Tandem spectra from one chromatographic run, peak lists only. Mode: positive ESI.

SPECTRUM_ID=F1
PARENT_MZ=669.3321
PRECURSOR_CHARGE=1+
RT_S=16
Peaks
204.0135 3
262.0107 18
277.2989 12
295.3441 100
300.1562 19
340.1278 37
353.2954 8
353.9709 14
371.2536 13
390.8396 3
483.9029 8
506.2116 9
529.4667 6
530.9503 18
549.0772 6
552.0096 4
575.0345 7
576.9391 14
579.9018 9
582.3849 5
583.4748 30
584.1906 23
595.1694 18
605.7845 5
606.8005 35
623.4251 23
624.4783 18
625.8810 19
631.1414 8
635.4767 7
640.1964 3
641.7986 6
646.8894 30
650.2346 7
651.5497 27
652.4612 73

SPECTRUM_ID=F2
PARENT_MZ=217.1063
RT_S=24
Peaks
111.0439 9
155.0702 37
173.0807 31
199.0961 6
217.1068 100

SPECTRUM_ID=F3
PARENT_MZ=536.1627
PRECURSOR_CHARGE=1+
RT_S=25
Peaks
101.8950 4
122.9759 4
131.9486 5
147.0652 15
147.0841 4
149.0447 56
167.0552 8
221.0834 14
223.0637 8
225.0427 6
281.0507 100
299.0616 56
317.8488 5
326.9653 17
341.0183 7
344.9762 18
347.8186 4
415.0367 25
468.6515 4
505.9600 4
518.7037 4

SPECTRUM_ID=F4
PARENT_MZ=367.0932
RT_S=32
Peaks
133.9804 2
139.0986 3
147.0716 3
151.1836 2
154.1645 3
191.1816 4
205.0060 5
222.9333 4
227.0317 4
233.0193 4
245.2091 3
253.2805 3
261.3158 3
274.1503 4
282.9196 6
293.1159 2
295.1072 4
307.1542 17
308.0917 4
309.0388 100
311.2787 5
312.7531 3
321.0260 3
322.9453 7
323.8161 2
324.6682 7
326.8962 3
340.2267 39
349.2255 35
350.0082 2

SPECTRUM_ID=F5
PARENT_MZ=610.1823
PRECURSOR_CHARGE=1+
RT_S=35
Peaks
128.9541 8
149.0451 11
192.0941 6
197.0975 7
221.0840 34
239.0924 8
266.9991 22
281.0507 23
285.0096 20
299.0617 11
355.0695 100
383.7551 7
400.9813 16
409.8752 6
415.0410 9
565.3876 7

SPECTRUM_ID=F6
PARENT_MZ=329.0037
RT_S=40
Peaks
95.9571 3
123.1017 4
132.9845 3
174.9781 13
176.9924 11
183.0270 2
187.2102 3
205.1885 4
209.1905 21
235.0284 3
239.0973 2
250.9828 44
252.0109 6
253.0669 100
255.2755 7
265.0971 2
265.9536 7
269.1993 6
283.3171 8
284.8317 6
287.8092 2
292.2563 4
293.1796 2
300.0983 3
310.6635 8
311.3736 19
312.3622 4

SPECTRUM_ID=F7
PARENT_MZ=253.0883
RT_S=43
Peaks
99.0067 8
104.9331 3
109.1095 3
110.0494 3
113.0393 9
119.1217 9
121.1059 7
123.1093 8
127.0069 5
128.9699 6
137.0481 4
139.1060 10
141.1497 7
150.0250 5
151.1252 5
153.0493 2
157.1345 3
158.9807 8
173.0732 6
175.0031 18
177.0682 8
191.1148 12
192.9997 30
194.9704 33
197.1200 15
207.1199 9
211.1291 31
211.9610 7
217.1097 38
221.2684 3
223.1831 8
225.1234 3
235.1351 100
236.0120 10

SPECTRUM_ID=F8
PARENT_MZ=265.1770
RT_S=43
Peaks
57.0030 2
85.0324 3
97.0815 6
109.1143 4
111.0562 4
122.9648 12
139.0458 3
149.0622 11
153.1590 6
165.0352 17
168.9909 5
170.9432 6
177.1451 8
197.1786 3
201.1823 4
206.1167 93
207.1540 17
209.1427 8
219.2251 4
222.1086 2
224.0133 8
237.2133 11
238.1357 2
247.2075 100
248.1329 9

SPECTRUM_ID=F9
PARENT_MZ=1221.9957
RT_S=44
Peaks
896.1238 55
1090.4728 42
1105.9026 80
1124.0126 61
1160.6383 90
1178.6703 69
1203.7767 100
1204.4662 48

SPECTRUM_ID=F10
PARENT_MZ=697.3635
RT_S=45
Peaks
195.2360 5
265.1701 7
318.2108 9
340.0280 24
401.1556 14
448.9066 4
459.1987 9
471.3081 14
498.3047 10
509.0171 10
512.8376 20
550.9030 10
558.1922 8
579.1434 19
590.9323 4
599.7006 23
603.7178 20
609.4681 10
612.8312 10
614.2021 6
615.1860 6
616.0382 19
630.5193 10
640.2147 5
652.8657 41
654.5732 8
655.4657 10
661.3746 13
662.6229 13
666.4644 18
671.8057 19
676.4295 15
678.4095 24
679.2750 32
680.3802 100
688.5213 19

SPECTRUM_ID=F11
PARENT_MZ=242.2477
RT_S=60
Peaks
57.0139 14
88.0175 19
97.0562 29
108.0271 16
111.1334 13
123.1008 21
130.9698 9
139.1344 11
143.0388 14
167.0300 32
174.1177 16
182.0504 71
183.1345 98
185.1759 25
186.1894 22
197.9807 74
198.9003 30
200.9100 76
206.1734 40
212.8843 12
214.7959 55
225.2229 100
226.1100 16

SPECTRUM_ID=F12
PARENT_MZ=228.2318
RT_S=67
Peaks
71.1046 7
88.0684 8
99.9860 8
112.1172 20
116.0731 9
119.0261 8
121.1518 4
128.1147 13
133.1024 6
137.1129 14
154.1154 5
155.1562 11
168.1291 14
169.0799 18
186.1493 12
210.2093 100
211.1923 79

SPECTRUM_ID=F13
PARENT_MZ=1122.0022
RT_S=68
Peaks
730.3083 75
837.8051 42
864.8484 40
984.9828 11
1002.3353 54
1032.0253 37
1036.7147 70
1061.7076 24
1086.5378 49
1104.2784 80
1113.7872 100

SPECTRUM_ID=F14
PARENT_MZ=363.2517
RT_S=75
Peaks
103.0171 2
149.1407 8
165.1575 6
205.1057 3
206.9281 6
220.8633 3
247.1037 11
261.3162 6
271.1804 3
280.9469 15
284.0263 4
287.1054 3
293.2856 2
302.9668 40
304.9536 7
319.0043 7
321.0430 7
327.3961 5
336.9324 5
344.9987 100
346.1452 7
347.8656 7

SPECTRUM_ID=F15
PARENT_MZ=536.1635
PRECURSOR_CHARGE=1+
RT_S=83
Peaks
104.8836 5
114.0878 5
125.0497 6
128.9543 8
147.0655 17
147.1718 6
149.0447 55
162.8834 5
190.0512 6
221.0840 11
223.0633 10
239.0962 5
265.8527 5
281.0507 100
299.0608 70
341.0177 22
344.9684 8
355.0662 6
359.0285 15
412.0817 5
415.0357 58
430.2989 5
468.5733 5

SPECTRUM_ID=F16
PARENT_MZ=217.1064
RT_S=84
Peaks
85.0394 4
110.9835 21
115.1543 3
119.1259 3
128.9944 2
130.0735 2
135.0668 3
155.0222 47
157.1042 27
158.0051 14
171.0403 4
173.1234 88
175.9082 65
181.0697 5
189.2002 2
193.8120 3
199.1145 100

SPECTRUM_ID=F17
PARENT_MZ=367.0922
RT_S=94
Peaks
105.0259 2
109.0069 2
127.9345 3
167.1487 2
175.1337 3
182.1405 2
196.9825 3
209.1523 4
215.1565 3
223.1819 2
230.9924 3
255.0948 4
280.8267 3
289.1139 3
290.1629 3
295.0563 3
305.1243 3
307.0101 6
308.1123 7
309.0117 100
311.2680 3
321.3586 5
322.8204 10
323.9919 6
329.3246 5
330.1617 3
331.3226 13
339.9475 40
340.8865 2
348.9789 33
349.9285 16

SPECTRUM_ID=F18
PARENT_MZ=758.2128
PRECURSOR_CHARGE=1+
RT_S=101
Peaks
209.0178 9
221.2197 7
266.9749 3
281.0730 100
299.0052 52
310.2247 12
325.0202 24
341.0341 27
355.2088 24
379.4251 3
429.1464 76
503.1123 69
563.3970 11
616.8691 6
618.7122 21
625.7720 5
626.6551 12
636.7988 4
639.3604 4
646.7659 9
648.8719 6
652.9954 6
660.2212 11
663.0284 7
668.9300 7
670.0372 11
673.0469 13
675.8231 4
686.6951 10
695.9077 11
696.7495 35
728.7849 12
736.6185 47
738.9153 2
740.3088 38
740.9201 12

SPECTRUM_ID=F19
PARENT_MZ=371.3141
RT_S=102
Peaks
101.0328 4
111.0478 6
128.9826 52
137.0923 4
147.0377 24
163.1216 7
170.9654 3
181.1234 3
195.0557 3
221.1278 4
241.2078 27
259.2299 100
271.1978 6
278.3230 3
282.2821 8
288.9630 5
298.2111 4
300.1381 4
308.1362 5
310.8251 10
312.0861 16
313.3176 5
325.1321 7
327.2373 4
329.0056 3
330.3450 16
332.7969 4
335.1857 10
343.1184 7
343.9525 4
344.8427 4
351.0972 3
353.0880 35
354.0787 11
355.1819 46
356.1154 7

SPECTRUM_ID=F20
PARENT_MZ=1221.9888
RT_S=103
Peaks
1081.0764 21
1120.8340 38
1141.6062 54
1149.1333 100
1204.4658 83

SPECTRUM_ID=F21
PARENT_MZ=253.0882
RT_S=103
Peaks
94.9773 3
115.0530 3
123.9080 4
132.9724 4
135.1180 4
137.1511 3
141.1400 6
151.1129 14
152.1368 5
161.1091 12
163.0938 2
164.8633 2
169.0553 3
175.0844 6
176.1664 5
177.1774 6
179.1914 4
181.2350 5
193.1040 12
194.1400 3
195.0717 16
196.2520 3
197.1363 12
207.2299 15
209.2326 6
211.1584 21
217.2439 14
235.0923 100
236.1294 15

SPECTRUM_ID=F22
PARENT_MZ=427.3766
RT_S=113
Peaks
110.9592 10
129.0189 17
185.0842 11
203.1682 2
251.2216 6
267.1736 3
268.3299 3
269.1907 100
287.1767 27
297.3316 8
315.2874 31
328.9974 5
342.1487 4
342.9055 2
345.0599 4
350.8853 6
351.8448 4
364.9727 2
367.9759 2
369.0959 4
371.3644 3
382.3704 3
383.0320 6
385.9458 2
409.1248 13
410.2654 9

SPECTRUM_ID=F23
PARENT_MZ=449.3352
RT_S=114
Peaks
121.0622 10
128.9661 3
141.1415 24
142.0557 17
176.9470 8
251.1974 5
260.0824 9
276.9160 4
290.2918 10
291.2418 14
308.3631 13
309.3209 3
331.1685 12
337.3170 9
349.3315 2
364.9774 17
367.2099 8
373.3060 3
373.9237 9
375.1219 11
387.1164 7
389.0341 19
390.3156 9
392.2130 8
400.0147 24
400.9052 12
402.8383 14
404.7668 15
405.8367 5
407.0195 2
423.0922 10
431.0479 100
432.1216 24
433.3165 32
437.2841 6

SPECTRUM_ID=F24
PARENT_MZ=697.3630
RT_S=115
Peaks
223.2506 42
289.3043 18
323.3637 99
340.0904 28
430.4296 20
480.5463 20
485.0180 12
512.3553 10
519.1803 14
526.5363 10
554.3812 12
556.2824 23
563.6596 18
567.3513 31
579.1770 10
583.8699 18
595.1975 16
607.7806 18
608.8914 34
613.0146 75
626.8477 14
628.8924 10
634.0575 9
636.9449 63
639.6663 13
646.0338 18
652.9553 65
654.4621 63
655.3417 11
661.9815 17
670.2462 17
671.5711 36
675.1681 49
676.1880 18
679.4366 71
680.4212 100

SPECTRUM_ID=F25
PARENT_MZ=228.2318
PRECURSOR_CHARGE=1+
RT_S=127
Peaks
115.0711 14
124.0707 5
128.0663 15
128.8541 6
144.0002 9
164.8919 17
168.1774 26
169.1162 12
169.9698 8
182.0480 3
184.9599 9
186.9560 7
193.0938 40
199.9741 7
201.1738 17
210.1688 56
211.1380 100

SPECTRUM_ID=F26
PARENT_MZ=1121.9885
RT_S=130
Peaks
519.0164 16
639.8668 100
812.3254 41
837.5743 61
1003.7623 31
1021.4323 39
1024.1810 74
1043.0968 40
1062.8503 37
1078.6561 42
1100.8807 61
1104.6438 70

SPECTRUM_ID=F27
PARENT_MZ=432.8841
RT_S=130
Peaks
127.0565 2
138.0744 3
141.1047 3
189.0825 4
208.8757 11
210.9904 6
241.1619 2
263.2301 4
275.2735 9
280.9309 6
293.1940 8
300.3203 3
304.9080 4
307.2199 2
309.2367 8
318.2465 4
318.9966 7
320.9764 69
323.0228 77
331.2639 3
333.0510 4
341.1245 3
361.4283 2
362.1960 2
362.9080 3
369.3605 3
372.0397 3
373.1173 10
376.4594 2
389.8212 4
397.1638 3
398.1277 5
415.1655 100
416.3737 29

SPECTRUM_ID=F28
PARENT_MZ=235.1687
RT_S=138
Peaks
99.0927 4
127.0850 2
129.9783 3
137.1808 20
145.0239 8
149.1129 9
153.0006 7
157.1877 3
159.1508 2
164.9461 4
167.1108 2
169.1595 5
174.9103 7
175.9633 2
179.0907 16
189.1918 5
191.0604 6
192.1326 10
192.9449 4
194.0040 8
199.1431 4
211.9078 3
217.0904 100

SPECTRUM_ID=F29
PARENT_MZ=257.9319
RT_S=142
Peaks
60.0418 4
110.0241 6
155.0575 6
159.0888 21
175.1719 16
183.0730 4
198.1489 8
212.0446 9
215.0440 16
216.8958 100
219.2579 4
222.2829 13
226.1915 5
234.8552 18
239.2298 64
240.1643 49
241.1955 80

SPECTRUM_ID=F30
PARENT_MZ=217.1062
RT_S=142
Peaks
111.1320 11
119.0309 3
128.9998 6
141.0324 2
147.0109 6
155.0098 93
156.0113 4
158.0673 4
161.1010 2
173.0595 79
174.2216 3
176.0350 39
193.9111 2
199.1019 100
200.1195 2

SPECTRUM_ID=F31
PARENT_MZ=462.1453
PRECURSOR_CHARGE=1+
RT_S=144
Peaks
303.3226 2
363.9997 2
377.0681 5
403.0323 3
409.2803 2
418.9573 13
431.1627 2
435.2346 5
444.0045 15
445.2206 100
446.0957 3

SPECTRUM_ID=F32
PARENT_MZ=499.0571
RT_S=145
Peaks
213.2018 7
224.8420 5
248.0738 3
287.2804 5
295.1671 6
331.1792 6
345.2014 5
359.3651 15
366.1214 43
371.7644 3
379.2164 7
386.2486 5
394.9576 5
397.0374 6
398.9651 6
416.9737 4
418.7761 10
427.0142 2
438.8478 31
440.7677 11
443.4659 3
452.9427 8
454.7512 10
456.0058 12
456.9160 2
472.9407 19
473.8557 6
479.8185 8
480.9903 100
482.0573 13
490.4016 4

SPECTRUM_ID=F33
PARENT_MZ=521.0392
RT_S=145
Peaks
180.8847 4
195.1591 8
221.2502 10
263.2583 3
277.0389 6
278.9287 9
345.2775 7
353.2797 4
361.3887 6
369.0133 3
376.9233 8
391.0193 4
395.1997 8
401.3979 10
420.2386 4
433.1292 7
435.3570 22
436.2332 8
437.0308 29
439.2892 5
441.1871 10
444.8225 5
447.4273 5
460.8493 17
461.8946 13
462.9321 6
475.5241 10
477.7129 33
478.7610 13
485.8237 7
486.4762 8
489.6906 19
502.8889 100
503.5701 27
504.4369 38
505.3878 18

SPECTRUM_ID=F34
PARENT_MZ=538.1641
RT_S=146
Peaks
223.1441 4
268.1819 2
281.1278 10
282.0732 6
283.1468 13
293.3393 2
300.0915 2
300.7166 5
339.3020 5
350.2151 3
433.1702 2
453.1458 9
474.8635 2
477.9160 4
478.8690 7
489.6921 4
493.8826 3
494.9377 13
503.2766 7
504.1039 6
505.2162 36
511.9550 4
520.2032 27
521.1483 100

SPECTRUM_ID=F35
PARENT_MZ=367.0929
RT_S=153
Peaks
91.0701 5
117.0872 6
122.0617 2
122.9436 2
164.8930 10
173.1211 8
181.1151 7
183.0100 4
185.1079 5
193.2097 4
199.1856 4
223.1841 5
247.0401 4
250.9279 2
251.8600 2
255.3093 4
269.1196 6
279.1489 5
283.1284 4
286.0610 7
289.3577 6
290.2193 2
295.1591 3
303.0421 5
307.0408 21
309.1066 100
321.2367 7
322.9477 2
324.0283 2
325.8469 5
328.2450 3
340.1068 66
348.3620 9
349.3003 47
350.7726 17

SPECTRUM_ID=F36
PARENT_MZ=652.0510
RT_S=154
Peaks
294.2331 3
327.9736 3
369.0616 11
448.3856 3
449.0518 100
452.9478 3
484.7173 5
485.3332 3
540.2885 3
554.0195 5
572.3238 3
607.9905 4
608.7459 3
623.4230 3
633.8234 5
634.6120 6
635.4492 10
645.7498 4

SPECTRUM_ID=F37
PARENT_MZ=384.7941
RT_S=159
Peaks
103.0160 23
134.9944 7
137.1509 7
163.0827 8
165.0751 8
172.0330 9
177.1540 8
187.0857 7
191.1276 7
197.2083 7
199.1004 11
219.2332 16
227.1902 13
227.9120 9
249.1762 9
254.1870 16
255.3221 13
265.0977 26
282.1770 7
284.8277 11
286.8534 36
295.2318 13
304.9295 8
311.2540 15
312.9350 10
313.9256 16
324.2892 9
325.2358 14
339.3786 12
340.3228 9
341.2954 15
346.8156 8
349.2278 11
363.4265 11
366.6837 100
367.3261 92

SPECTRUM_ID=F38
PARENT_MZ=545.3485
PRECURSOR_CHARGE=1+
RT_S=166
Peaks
177.0318 5
192.0551 8
275.1017 3
289.1265 3
298.6768 3
313.2468 5
367.2081 4
377.2637 3
439.4484 4
457.1280 3
472.7596 5
482.3751 5
484.6811 3
486.7405 4
488.1949 5
489.1928 4
491.5192 4
495.3125 3
499.5318 4
500.4507 5
509.5219 3
510.3779 8
518.8287 5
523.0305 3
526.4942 10
527.4493 100
528.3256 29
529.2842 3
531.1445 3
532.3426 4
533.6465 13
534.3746 14
536.5507 44
537.4760 12
541.2814 3
545.3437 9

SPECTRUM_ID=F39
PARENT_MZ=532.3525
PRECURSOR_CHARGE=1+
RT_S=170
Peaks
319.1092 4
375.1717 100
431.2338 91
487.2967 33
532.3548 6

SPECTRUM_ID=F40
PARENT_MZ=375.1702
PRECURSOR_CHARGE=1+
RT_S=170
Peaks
263.0466 46
319.1090 100
375.1718 61

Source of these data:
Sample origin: Homo sapiens
Instrument: LTQ Orbitrap Velos
Study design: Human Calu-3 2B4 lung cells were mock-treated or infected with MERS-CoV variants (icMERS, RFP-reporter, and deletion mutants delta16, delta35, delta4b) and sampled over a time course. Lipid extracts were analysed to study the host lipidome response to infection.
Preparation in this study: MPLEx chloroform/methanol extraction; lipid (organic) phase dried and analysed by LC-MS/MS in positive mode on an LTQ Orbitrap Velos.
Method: lipidomics, positive mode
Treatment: MERS-CoV delta16 mutant infection
Time: 18 hours
Material: Calu-3 2B4 cells
Dataset: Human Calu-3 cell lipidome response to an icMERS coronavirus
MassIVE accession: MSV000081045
